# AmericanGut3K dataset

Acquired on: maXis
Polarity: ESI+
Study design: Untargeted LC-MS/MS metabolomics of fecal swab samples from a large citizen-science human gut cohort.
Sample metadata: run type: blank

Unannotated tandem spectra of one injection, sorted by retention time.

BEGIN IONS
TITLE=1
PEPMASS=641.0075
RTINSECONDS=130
641.003 100
638.971 23
602.040 21
596.967 22
539.962 19
443.958 22
434.911 23
430.946 22
419.139 34
412.906 23
321.058 29
290.922 28
287.953 22
286.920 21
284.925 23
242.866 25
167.014 29
164.920 33
END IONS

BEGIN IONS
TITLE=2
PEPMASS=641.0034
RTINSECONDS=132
641.002 100
605.190 29
602.022 69
582.050 31
578.919 33
563.809 34
559.931 33
559.749 39
478.800 27
438.522 36
424.670 42
400.780 27
388.812 26
373.963 40
352.931 26
212.975 30
210.920 29
204.873 27
END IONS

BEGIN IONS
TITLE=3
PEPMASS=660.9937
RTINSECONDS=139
660.989 100
658.445 36
622.018 80
621.786 33
615.960 39
611.857 34
595.743 39
568.360 32
563.024 34
561.998 38
561.878 38
546.135 33
521.656 36
492.042 34
358.886 32
263.913 32
175.032 40
142.058 34
END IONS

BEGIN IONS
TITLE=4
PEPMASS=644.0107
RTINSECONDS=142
644.010 100
641.930 5
641.002 21
640.952 5
631.515 5
602.025 14
541.993 3
536.904 3
492.765 3
444.977 4
424.861 4
408.936 3
367.067 5
352.413 4
348.013 4
319.000 3
314.052 3
203.896 3
END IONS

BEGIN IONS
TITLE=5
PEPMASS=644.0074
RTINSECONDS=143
644.012 100
641.505 5
641.001 16
639.963 6
611.804 7
602.037 10
549.908 6
538.487 6
528.207 5
415.828 6
372.161 5
352.958 5
312.802 5
294.998 7
252.926 7
249.063 5
242.909 6
133.953 7
END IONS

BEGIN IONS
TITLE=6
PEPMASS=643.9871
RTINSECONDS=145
641.992 21
641.512 21
641.006 100
619.963 15
602.034 24
601.984 14
561.973 23
499.996 15
455.984 15
453.120 15
433.994 14
415.969 16
356.191 14
329.953 14
286.932 15
271.946 14
206.999 19
206.056 20
END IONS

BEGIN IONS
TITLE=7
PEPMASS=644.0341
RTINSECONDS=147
642.498 29
641.005 96
639.966 32
602.022 100
581.999 18
505.745 23
494.807 19
484.878 18
474.799 19
468.965 18
436.007 23
374.846 17
351.962 32
343.833 19
337.200 18
228.947 17
135.001 17
80.949 20
END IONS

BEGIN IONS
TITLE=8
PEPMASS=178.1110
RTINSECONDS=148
165.982 42
163.942 33
153.983 35
150.014 100
136.930 25
119.050 70
END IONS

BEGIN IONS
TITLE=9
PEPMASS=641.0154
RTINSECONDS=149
637.978 58
624.322 91
602.031 100
581.998 49
579.133 67
556.863 56
520.000 56
518.005 53
502.914 60
455.992 46
435.976 72
351.235 65
288.963 81
260.868 60
204.975 72
198.874 56
167.942 42
131.957 56
END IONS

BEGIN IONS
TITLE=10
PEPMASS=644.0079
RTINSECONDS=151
644.009 100
642.008 5
640.997 7
639.923 5
602.019 18
600.764 4
597.862 7
582.746 5
581.996 5
540.011 4
535.797 5
510.773 5
393.946 8
355.196 5
291.935 5
249.924 4
245.941 5
207.946 6
END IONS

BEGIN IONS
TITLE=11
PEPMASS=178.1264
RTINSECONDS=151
173.027 30
153.954 27
150.019 37
148.974 27
128.952 25
120.052 24
119.048 100
114.970 40
113.959 19
98.988 36
END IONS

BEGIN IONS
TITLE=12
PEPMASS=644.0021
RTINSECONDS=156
644.009 100
641.008 44
622.039 5
603.024 3
602.010 6
596.881 3
581.721 4
575.073 4
554.861 4
517.996 3
454.823 6
439.974 3
368.951 3
309.947 4
292.929 4
228.928 3
199.973 4
148.000 3
END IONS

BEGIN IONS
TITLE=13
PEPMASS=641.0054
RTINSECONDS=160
638.892 71
622.039 63
602.030 49
580.875 51
576.928 49
556.988 51
544.948 43
538.734 43
525.999 53
468.093 43
467.093 100
443.020 53
398.963 47
380.091 65
374.934 43
344.814 45
332.973 61
262.167 39
END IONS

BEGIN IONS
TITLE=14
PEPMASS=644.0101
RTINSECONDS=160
644.010 100
641.392 7
641.008 12
603.019 4
602.005 7
599.780 4
583.183 4
561.988 5
541.165 4
538.028 5
496.180 4
489.092 4
482.980 4
409.045 4
384.897 5
375.855 4
341.197 5
135.004 5
END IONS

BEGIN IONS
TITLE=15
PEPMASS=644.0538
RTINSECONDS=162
641.504 87
641.009 32
603.036 27
602.018 100
579.906 27
574.848 32
558.928 30
550.980 33
397.080 40
391.339 32
371.974 40
365.029 30
346.918 33
294.940 27
254.915 27
245.939 28
198.946 27
168.001 33
END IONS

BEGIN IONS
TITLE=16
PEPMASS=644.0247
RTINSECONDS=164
642.005 25
641.492 37
641.000 100
622.027 30
619.036 27
603.033 25
602.019 44
596.792 27
479.443 32
455.672 37
450.434 36
394.132 29
353.962 24
309.955 28
263.085 39
251.025 29
218.979 25
177.872 35
END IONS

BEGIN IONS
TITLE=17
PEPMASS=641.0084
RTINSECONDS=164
641.003 100
602.015 70
601.950 32
579.146 21
540.003 29
496.999 24
476.151 26
462.001 24
453.102 28
447.776 25
446.364 25
440.883 25
415.975 26
401.961 25
379.903 23
327.980 23
304.822 21
230.996 22
END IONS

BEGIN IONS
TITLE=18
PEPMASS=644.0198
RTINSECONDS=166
644.012 100
641.504 7
641.033 12
640.983 18
602.041 6
567.235 6
564.878 5
563.129 7
558.817 6
547.065 9
518.011 5
476.825 9
386.878 7
369.258 5
367.960 4
344.979 5
332.901 7
252.924 5
END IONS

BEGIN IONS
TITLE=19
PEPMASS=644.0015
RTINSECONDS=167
641.998 56
641.506 49
641.008 100
640.784 24
602.026 65
601.729 21
589.286 23
573.082 21
562.015 23
532.703 23
507.045 23
503.706 29
369.968 22
360.028 30
344.908 27
308.958 29
293.929 27
248.982 28
END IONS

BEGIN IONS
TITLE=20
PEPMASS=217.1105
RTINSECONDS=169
207.980 100
201.028 78
176.065 78
175.090 61
166.946 78
164.913 44
149.015 64
143.015 64
END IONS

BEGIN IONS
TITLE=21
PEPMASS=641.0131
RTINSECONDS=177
638.251 19
636.438 16
602.026 100
600.950 23
599.989 18
569.956 21
566.007 16
562.021 17
552.939 19
540.480 21
519.930 31
455.908 21
427.950 19
395.041 23
299.039 23
248.958 19
248.917 23
214.925 19
END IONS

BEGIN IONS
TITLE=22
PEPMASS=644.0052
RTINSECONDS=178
641.021 65
641.004 56
617.970 33
602.991 40
602.027 100
546.055 41
539.085 35
527.072 29
518.004 31
476.863 41
449.459 32
436.041 41
433.802 35
420.695 33
375.051 31
331.004 28
249.962 31
228.983 53
END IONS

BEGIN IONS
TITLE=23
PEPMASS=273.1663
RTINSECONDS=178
273.170 100
271.156 7
251.070 5
219.131 8
215.183 15
197.111 7
161.045 8
128.876 10
97.027 6
END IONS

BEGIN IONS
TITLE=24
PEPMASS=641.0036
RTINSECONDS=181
639.310 49
622.034 49
612.281 59
571.048 77
540.010 49
512.273 59
484.961 64
479.997 100
408.935 82
394.955 72
359.051 64
353.960 64
346.981 85
333.104 51
326.089 59
325.909 54
312.859 67
311.043 67
END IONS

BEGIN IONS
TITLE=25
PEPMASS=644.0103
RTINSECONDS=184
644.012 100
642.110 6
641.499 6
641.004 44
640.873 5
613.489 7
602.027 15
585.191 5
551.279 7
535.960 5
523.017 7
505.777 6
449.452 6
434.890 6
338.909 5
301.879 5
290.005 7
192.908 7
END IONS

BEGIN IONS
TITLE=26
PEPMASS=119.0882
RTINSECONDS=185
90.944 100
END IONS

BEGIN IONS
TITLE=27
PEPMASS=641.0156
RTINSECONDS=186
623.943 56
619.025 49
614.996 70
602.023 100
540.004 54
521.979 54
518.003 74
453.996 84
424.191 70
382.843 70
310.937 74
309.049 49
292.091 63
288.934 60
274.137 70
243.935 56
180.101 63
158.924 47
END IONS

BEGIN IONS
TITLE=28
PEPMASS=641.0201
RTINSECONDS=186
641.011 100
626.105 49
603.033 96
602.019 96
570.920 51
566.974 40
559.163 35
518.870 37
505.369 33
482.890 33
476.927 35
404.801 39
392.889 39
334.824 47
323.148 56
315.207 37
212.913 37
189.039 33
END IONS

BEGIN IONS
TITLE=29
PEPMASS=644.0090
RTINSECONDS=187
644.008 100
641.991 17
641.000 58
639.972 10
622.027 9
602.016 21
538.770 12
522.788 9
501.920 9
497.098 10
426.825 10
415.652 12
380.297 8
371.989 12
331.950 8
320.925 9
278.889 8
252.973 9
END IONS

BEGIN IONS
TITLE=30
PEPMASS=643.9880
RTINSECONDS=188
641.496 86
641.293 100
640.994 80
639.960 40
614.872 52
602.034 84
577.994 36
572.861 52
539.996 92
513.018 44
469.726 56
459.128 42
434.971 42
423.018 44
412.876 38
253.090 50
174.101 34
80.947 36
END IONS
